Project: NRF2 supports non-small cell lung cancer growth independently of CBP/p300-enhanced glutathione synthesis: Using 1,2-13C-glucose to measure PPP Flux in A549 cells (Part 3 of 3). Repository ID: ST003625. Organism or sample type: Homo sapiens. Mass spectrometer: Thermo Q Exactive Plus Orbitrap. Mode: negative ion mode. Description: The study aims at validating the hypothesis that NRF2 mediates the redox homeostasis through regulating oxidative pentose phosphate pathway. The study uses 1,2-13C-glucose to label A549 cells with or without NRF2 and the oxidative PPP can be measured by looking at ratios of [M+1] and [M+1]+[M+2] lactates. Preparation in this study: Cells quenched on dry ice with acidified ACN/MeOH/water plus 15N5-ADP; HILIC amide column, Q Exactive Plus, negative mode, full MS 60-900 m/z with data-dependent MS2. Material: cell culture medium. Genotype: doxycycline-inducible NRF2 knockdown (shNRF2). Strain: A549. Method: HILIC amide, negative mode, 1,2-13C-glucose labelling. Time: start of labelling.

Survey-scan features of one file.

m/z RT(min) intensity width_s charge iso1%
225.113 2.79 3.3e5 5 - -
110.035 2.79 1.4e5 40 - -
91.002 2.79 1.3e5 2 - -
251.059 2.79 8.7e4 3 - -
200.999 2.79 8.0e4 15 - -
188.971 2.80 3.0e5 3 - -
105.018 2.80 1.5e5 5 - -
142.974 2.80 1.4e5 44 - -
95.975 2.80 1.1e5 3 - -
178.842 2.80 6.2e4 12 - -
114.935 2.80 5.5e5 101 - -
116.933 2.80 2.4e5 4 - -
165.022 2.80 1.4e5 11 - -
192.883 2.81 1.2e5 9 - -
125.899 2.81 1.1e5 4 - -
196.903 2.81 1.0e5 43 - -
311.039 2.82 7.9e4 12 - -
102.055 2.82 6.2e4 41 - -
256.070 2.82 6.4e4 9 - -
171.873 2.84 1.3e5 19 - -
309.033 2.84 1.2e5 2 - -
220.045 2.84 1.1e5 2 - -
111.019 2.84 1.1e5 32 - -
132.057 2.84 6.6e4 2 - -
133.060 2.84 6.4e4 2 - -
91.049 2.84 6.1e5 2 - -
217.070 2.84 1.7e5 2 - -
136.025 2.84 6.4e4 11 - -
134.063 2.85 1.7e5 3 - -
248.952 2.85 7.8e4 2 - -
115.002 2.85 2.1e5 35 - -
125.899 2.85 1.3e5 3 - -
237.950 2.85 1.3e5 45 - -
99.924 2.85 9.4e4 53 - -
94.979 2.86 5.8e5 18 - -
115.039 2.86 4.1e5 29 - -
248.846 2.86 2.6e5 7 - -
148.906 2.86 9.3e4 6 - -
142.040 2.87 7.5e4 13 - -
136.990 2.87 2.1e5 71 - -
248.994 2.87 8.2e4 2 - -
179.037 2.88 9.4e5 59 - -
140.962 2.88 6.2e4 8 - -
119.016 2.88 1.1e6 2 - -
95.951 2.88 2.6e5 56 - -
116.933 2.88 2.3e5 3 - -
129.029 2.88 2.1e5 11 - -
125.899 2.88 1.3e5 2 - -
99.007 2.88 1.2e5 10 - -
117.927 2.88 7.6e5 16 - -
167.877 2.88 3.6e5 104 - -
249.103 2.88 2.4e5 2 - -
112.954 2.88 2.4e5 52 - -
211.170 2.88 8.9e4 15 - -
144.029 2.89 2.0e5 12 - -
239.201 2.89 9.4e4 15 - -
134.046 2.90 2.4e5 59 - -
128.009 2.90 8.4e4 21 - -
113.060 2.90 7.5e4 21 - -
125.899 2.91 1.2e5 5 - -
101.060 2.91 1.7e5 32 - -
116.971 2.91 1.2e5 7 - -
127.000 2.92 1.2e6 4 - -
60.019 2.93 1.9e5 3 - -
119.016 2.93 1.2e6 5 - -
130.991 2.93 5.0e5 4 - -
91.029 2.93 4.9e5 2 - -
215.128 2.94 9.3e4 3 - -
218.103 2.95 3.9e5 3 1 12
91.029 2.95 6.1e5 20 - -
281.099 2.95 1.5e5 3 - -
248.843 2.96 1.4e5 2 - -
183.015 2.96 2.2e5 3 - -
116.933 2.96 2.2e5 4 - -
289.102 2.97 8.1e5 2 1 15
248.849 2.97 1.8e5 3 - -
145.050 2.97 1.8e5 5 - -
333.092 2.97 2.7e5 2 1 19
61.020 2.98 1.4e5 1 - -
125.899 2.98 1.3e5 6 - -
307.112 3.00 1.7e5 3 - -
61.020 3.00 1.5e5 1 - -
262.989 3.00 1.1e5 11 - -
217.011 3.01 9.9e4 2 - -
158.081 3.01 6.9e4 2 - -
60.019 3.02 1.9e5 2 - -
116.933 3.02 1.7e5 1 - -
125.899 3.02 1.1e5 1 - -
201.037 3.02 6.8e4 9 - -
159.058 3.03 3.8e5 1 - -
171.946 3.03 1.2e5 12 - -
203.990 3.03 7.5e4 2 - -
121.039 3.03 6.6e4 2 - -
130.991 3.04 4.4e5 18 - -
116.971 3.04 1.3e5 8 - -
92.927 3.04 6.9e4 2 - -
146.982 3.04 6.4e4 6 - -
125.899 3.05 1.2e5 3 - -
248.956 3.05 9.2e4 7 - -
119.016 3.06 1.0e6 2 - -
